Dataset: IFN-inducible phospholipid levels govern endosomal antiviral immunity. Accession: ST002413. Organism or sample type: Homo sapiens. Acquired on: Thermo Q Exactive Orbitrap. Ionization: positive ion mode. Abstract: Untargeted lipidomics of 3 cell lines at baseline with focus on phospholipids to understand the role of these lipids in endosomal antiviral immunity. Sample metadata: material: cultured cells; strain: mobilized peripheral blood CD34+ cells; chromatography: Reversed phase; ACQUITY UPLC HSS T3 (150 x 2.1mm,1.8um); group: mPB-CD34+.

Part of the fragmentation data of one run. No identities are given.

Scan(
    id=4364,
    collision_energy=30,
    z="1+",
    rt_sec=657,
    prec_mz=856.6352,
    ms2=[
    (68.9652,18),
    (69.9504,22),
    (137.9467,20),
    (149.1698,18),
    (268.9784,27),
    (472.2100,21),
    (521.2606,28),
    (613.5894,29),
    (655.2188,24),
    (761.5099,25),
    (762.5112,31),
    (773.5441,100),
    (774.5410,43)
]
)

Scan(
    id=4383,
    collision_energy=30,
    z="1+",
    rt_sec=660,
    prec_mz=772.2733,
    ms2=[
    (59.0612,18),
    (92.0780,25),
    (116.1515,19),
    (167.0555,48),
    (225.0428,48),
    (239.0944,100),
    (240.0950,19),
    (299.0611,35),
    (384.8468,20),
    (480.0945,19),
    (687.2787,21),
    (748.7568,24)
]
)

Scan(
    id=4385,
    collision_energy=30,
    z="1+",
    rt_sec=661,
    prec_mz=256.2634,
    ms2=[
    (58.0661,23),
    (59.0613,43),
    (92.0755,60),
    (98.9756,27),
    (104.9932,27),
    (116.9858,26),
    (140.1046,35),
    (152.9368,37),
    (153.9335,37),
    (156.1201,22),
    (158.0129,22),
    (171.9440,100),
    (173.9422,37),
    (175.9852,49),
    (176.0232,37),
    (194.9930,26),
    (197.8133,21),
    (256.2634,78)
]
)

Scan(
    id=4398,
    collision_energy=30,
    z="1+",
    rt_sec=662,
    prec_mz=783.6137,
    ms2=[
    (57.0705,32),
    (59.0613,100),
    (62.9130,38),
    (70.9823,33),
    (97.1018,54),
    (112.1399,36),
    (179.1921,42),
    (184.0731,81),
    (244.0385,35),
    (250.1984,37),
    (773.6640,46)
]
)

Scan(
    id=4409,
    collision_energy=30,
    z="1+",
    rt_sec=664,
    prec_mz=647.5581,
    ms2=[
    (59.0613,26),
    (65.9404,11),
    (86.0974,11),
    (92.0765,24),
    (92.0817,10),
    (102.1281,17),
    (112.8955,10),
    (194.1112,10),
    (264.2685,100),
    (647.5583,21)
]
)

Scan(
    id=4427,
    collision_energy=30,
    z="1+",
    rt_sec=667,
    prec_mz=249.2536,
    ms2=[
    (118.1229,35),
    (132.1383,100),
    (133.1419,8)
]
)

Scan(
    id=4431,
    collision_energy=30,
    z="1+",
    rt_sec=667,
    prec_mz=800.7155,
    ms2=[
    (60.0816,4),
    (102.1282,100),
    (103.1316,7)
]
)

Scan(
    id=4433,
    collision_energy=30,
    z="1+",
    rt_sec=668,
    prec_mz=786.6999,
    ms2=[
    (88.1127,100),
    (89.1160,5),
    (92.0775,3),
    (184.0737,10)
]
)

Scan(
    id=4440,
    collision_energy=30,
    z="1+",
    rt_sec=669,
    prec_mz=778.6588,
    ms2=[
    (59.0612,10),
    (92.0802,10),
    (214.9862,10),
    (227.0227,34),
    (228.0217,8),
    (239.0589,85),
    (240.0584,10),
    (243.0168,38),
    (244.0171,12),
    (253.0379,11),
    (255.0535,63),
    (256.0537,14),
    (257.0521,10),
    (271.0483,100),
    (272.0493,22),
    (273.0454,10),
    (289.0590,15),
    (491.3399,15)
]
)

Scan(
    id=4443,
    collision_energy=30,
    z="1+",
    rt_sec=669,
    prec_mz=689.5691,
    ms2=[
    (52.9096,28),
    (57.0707,93),
    (59.0612,54),
    (71.0862,67),
    (81.0707,38),
    (85.1019,32),
    (92.0777,100),
    (93.8773,29),
    (95.0858,74),
    (102.1286,35),
    (109.1014,49),
    (291.8660,31),
    (321.9338,34),
    (332.3131,29),
    (378.8498,30),
    (468.4156,36),
    (469.4177,32),
    (689.5671,72)
]
)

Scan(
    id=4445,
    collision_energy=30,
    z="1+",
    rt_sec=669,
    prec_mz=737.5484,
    ms2=[
    (59.0612,25),
    (92.0738,23),
    (92.0795,29),
    (149.0560,21),
    (197.0111,29),
    (213.0070,62),
    (229.0010,100),
    (449.2913,34),
    (520.5098,24)
]
)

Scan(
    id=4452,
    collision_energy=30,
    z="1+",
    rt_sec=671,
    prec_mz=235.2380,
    ms2=[
    (118.1229,100),
    (119.1263,7),
    (132.1384,10)
]
)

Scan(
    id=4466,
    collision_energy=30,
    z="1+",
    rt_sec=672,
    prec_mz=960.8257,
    ms2=[
    (85.1022,69),
    (92.0758,100),
    (126.8519,41),
    (239.8998,58),
    (243.0178,60),
    (345.8953,48),
    (347.8133,46),
    (464.2833,45),
    (691.5129,55),
    (870.7952,47)
]
)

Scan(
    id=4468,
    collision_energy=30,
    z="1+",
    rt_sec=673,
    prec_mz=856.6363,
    ms2=[
    (83.0863,22),
    (88.9200,25),
    (90.0424,24),
    (132.9980,24),
    (141.9124,25),
    (417.3029,25),
    (450.7910,28),
    (521.2606,42),
    (534.0333,27),
    (701.1370,27),
    (761.5002,47),
    (762.5063,40),
    (773.5399,100),
    (774.5382,65),
    (775.5493,36)
]
)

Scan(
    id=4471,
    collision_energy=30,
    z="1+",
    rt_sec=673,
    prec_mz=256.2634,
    ms2=[
    (58.0660,39),
    (59.0612,26),
    (74.9319,21),
    (92.0746,36),
    (92.0795,47),
    (98.9761,33),
    (98.9863,22),
    (151.1489,24),
    (152.9375,35),
    (153.9338,38),
    (157.9748,35),
    (170.9486,25),
    (171.9445,100),
    (173.9421,35),
    (192.0412,32),
    (194.9916,27),
    (256.2633,67)
]
)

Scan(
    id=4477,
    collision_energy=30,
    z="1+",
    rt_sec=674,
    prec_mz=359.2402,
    ms2=[
    (59.0612,35),
    (92.0741,16),
    (92.0791,30),
    (157.9270,15),
    (157.9415,13),
    (333.2953,16),
    (359.2395,100)
]
)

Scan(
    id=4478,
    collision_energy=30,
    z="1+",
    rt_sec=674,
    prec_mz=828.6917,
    ms2=[
    (67.0551,60),
    (71.0862,70),
    (84.0891,49),
    (95.0862,67),
    (109.1013,55),
    (119.1624,49),
    (159.0104,50),
    (184.0738,100),
    (186.0758,59),
    (390.7204,56),
    (391.2417,61)
]
)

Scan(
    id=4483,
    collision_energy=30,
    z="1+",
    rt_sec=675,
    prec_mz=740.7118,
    ms2=[
    (59.0612,100),
    (60.0453,44),
    (66.0472,26),
    (92.0767,90),
    (102.1283,54),
    (292.3016,41),
    (561.3669,32),
    (720.8298,34),
    (723.6941,31)
]
)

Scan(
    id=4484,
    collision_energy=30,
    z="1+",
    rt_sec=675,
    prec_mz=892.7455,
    ms2=[
    (171.1609,14),
    (247.9243,12),
    (311.0615,28),
    (327.0562,15),
    (339.0931,100),
    (340.0944,35),
    (341.1050,21),
    (593.3916,18),
    (750.3938,14)
]
)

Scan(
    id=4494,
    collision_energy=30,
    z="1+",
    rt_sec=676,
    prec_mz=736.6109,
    ms2=[
    (57.0707,14),
    (59.0614,22),
    (63.8856,10),
    (63.9190,12),
    (66.9804,13),
    (74.9783,11),
    (92.0748,14),
    (92.0796,20),
    (95.0859,20),
    (197.0132,15),
    (213.0053,33),
    (222.0331,13),
    (229.0017,100)
]
)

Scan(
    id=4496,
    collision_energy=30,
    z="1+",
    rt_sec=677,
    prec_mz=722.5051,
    ms2=[
    (57.0709,42),
    (59.0613,100),
    (71.0864,50),
    (89.0602,57),
    (202.2418,36),
    (395.2774,36),
    (608.1337,46)
]
)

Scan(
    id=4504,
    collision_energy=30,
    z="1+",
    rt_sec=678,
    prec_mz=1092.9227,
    ms2=[
    (92.0753,19),
    (240.9472,28),
    (268.9782,100),
    (269.9763,14),
    (270.9940,43),
    (286.9865,24),
    (289.0041,39),
    (301.0194,16),
    (358.8731,16),
    (483.4034,15),
    (541.2861,19),
    (925.0210,18),
    (997.7888,48),
    (998.7887,34),
    (999.7798,24)
]
)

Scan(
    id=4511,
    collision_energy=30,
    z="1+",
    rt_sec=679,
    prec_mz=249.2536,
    ms2=[
    (118.1229,39),
    (132.1383,100),
    (133.1418,8)
]
)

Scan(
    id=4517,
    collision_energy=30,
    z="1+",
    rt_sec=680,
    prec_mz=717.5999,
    ms2=[
    (57.0706,61),
    (59.0613,55),
    (63.9052,35),
    (85.1019,52),
    (104.1076,36),
    (109.1018,47),
    (115.8913,40),
    (279.7397,41),
    (440.3793,47),
    (497.4491,60),
    (517.4243,52),
    (563.1502,44),
    (645.8736,41),
    (717.5953,100)
]
)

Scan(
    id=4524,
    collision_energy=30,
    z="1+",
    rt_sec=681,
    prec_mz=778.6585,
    ms2=[
    (59.0613,29),
    (214.9863,9),
    (225.0072,7),
    (227.0224,35),
    (228.0223,7),
    (239.0587,65),
    (240.0598,16),
    (243.0159,28),
    (244.0174,10),
    (253.0385,10),
    (255.0536,57),
    (256.0539,10),
    (257.0505,9),
    (271.0484,100),
    (272.0494,23),
    (273.0447,10),
    (289.0585,15),
    (491.3383,8)
]
)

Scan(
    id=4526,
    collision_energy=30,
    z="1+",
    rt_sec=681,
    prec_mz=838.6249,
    ms2=[
    (59.0612,45),
    (92.0781,100),
    (95.9985,30),
    (176.8796,31),
    (183.8078,29),
    (184.0727,32),
    (226.0280,27),
    (268.9770,33),
    (379.7001,29),
    (521.2628,62),
    (756.0724,33),
    (761.5027,61),
    (762.5081,46),
    (773.5407,86),
    (774.5408,71),
    (775.5445,81)
]
)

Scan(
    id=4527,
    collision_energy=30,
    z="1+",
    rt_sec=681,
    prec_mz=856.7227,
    ms2=[
    (69.0707,44),
    (71.0861,57),
    (81.0705,77),
    (83.0861,74),
    (92.0759,80),
    (95.0861,100),
    (97.1014,51),
    (109.1011,55),
    (195.2180,35),
    (217.8547,33),
    (425.3220,37),
    (517.1354,34),
    (544.6146,44),
    (665.8679,34),
    (731.0822,41),
    (744.1282,40),
    (761.5041,47),
    (773.5444,45)
]
)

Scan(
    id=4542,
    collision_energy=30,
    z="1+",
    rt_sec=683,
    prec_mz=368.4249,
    ms2=[
    (59.0612,16),
    (71.0863,16),
    (86.0218,9),
    (92.0759,21),
    (95.0861,13),
    (102.1280,18),
    (111.0443,10),
    (129.0547,27),
    (147.0653,12),
    (165.0905,10),
    (242.7966,9),
    (268.2640,11),
    (337.0850,9),
    (368.4247,100)
]
)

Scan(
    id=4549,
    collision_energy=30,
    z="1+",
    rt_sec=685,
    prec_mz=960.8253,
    ms2=[
    (71.0864,61),
    (92.9137,70),
    (97.1018,76),
    (207.1120,76),
    (261.1288,65),
    (310.3725,74),
    (416.3732,73),
    (534.4567,68),
    (635.8441,71),
    (692.5234,100),
    (832.1434,76),
    (848.4232,73),
    (893.1747,73)
]
)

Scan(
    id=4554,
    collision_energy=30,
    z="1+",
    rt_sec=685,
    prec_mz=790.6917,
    ms2=[
    (59.0613,100),
    (67.0548,35),
    (69.0706,76),
    (71.0862,38),
    (81.0707,60),
    (85.1019,42),
    (95.0858,61),
    (97.1018,41),
    (111.0812,38),
    (121.1011,52),
    (135.1164,51),
    (184.0732,36),
    (293.3204,38),
    (519.4390,54)
]
)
